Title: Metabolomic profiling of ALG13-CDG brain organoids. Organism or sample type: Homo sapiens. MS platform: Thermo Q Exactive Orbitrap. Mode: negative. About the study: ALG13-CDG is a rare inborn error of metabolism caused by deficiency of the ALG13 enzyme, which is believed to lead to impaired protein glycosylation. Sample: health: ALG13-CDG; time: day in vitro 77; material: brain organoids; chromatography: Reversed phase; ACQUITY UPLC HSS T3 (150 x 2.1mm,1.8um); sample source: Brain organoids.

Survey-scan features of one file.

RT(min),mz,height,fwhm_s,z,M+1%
1.54,239.077,6.7e7,4,1,9
1.54,288.075,2.3e7,3,1,10
1.54,88.040,2.1e7,10,-,-
1.55,179.056,1.2e8,4,1,6
1.55,181.072,3.6e7,3,1,7
1.56,237.091,3.5e8,2,-,-
1.57,417.154,2.9e8,11,1,15
1.57,419.170,2.7e7,11,1,14
1.59,237.091,1.5e9,10,1,8
1.59,475.190,2.5e8,4,1,16
1.70,116.072,2.0e7,2,1,7
1.78,116.072,7.6e7,5,1,0
1.80,116.072,6.5e7,4,1,7
1.85,116.072,5.1e7,2,-,-
1.87,116.072,6.3e7,6,-,-
2.00,140.012,1.9e7,4,-,-
2.06,235.974,2.1e7,231,-,-
2.07,140.012,2.6e7,5,-,-
2.15,140.012,2.9e7,9,-,-
2.26,140.012,2.7e7,5,-,-
2.36,140.012,2.3e7,3,-,-
2.39,140.012,2.5e7,6,-,-
2.47,242.080,2.1e7,81,1,8
2.55,130.087,6.7e7,2,-,-
2.57,180.067,3.5e7,14,1,10
2.57,140.012,2.7e7,9,-,-
2.64,130.087,8.8e7,2,1,7
2.67,130.087,9.7e7,3,1,6
2.67,140.012,2.9e7,5,-,-
2.74,130.087,1.4e8,3,1,7
2.75,140.012,3.4e7,2,1,2
2.78,180.067,4.2e7,20,1,9
2.78,140.012,3.4e7,4,1,2
2.81,130.087,1.7e8,6,1,7
2.82,140.012,2.8e7,3,-,-
2.84,130.087,1.5e8,3,-,-
2.97,140.012,1.8e7,4,-,-
2.99,130.087,1.2e8,7,-,-
3.10,130.087,7.9e7,5,-,-
5.37,164.072,2.6e7,5,-,-
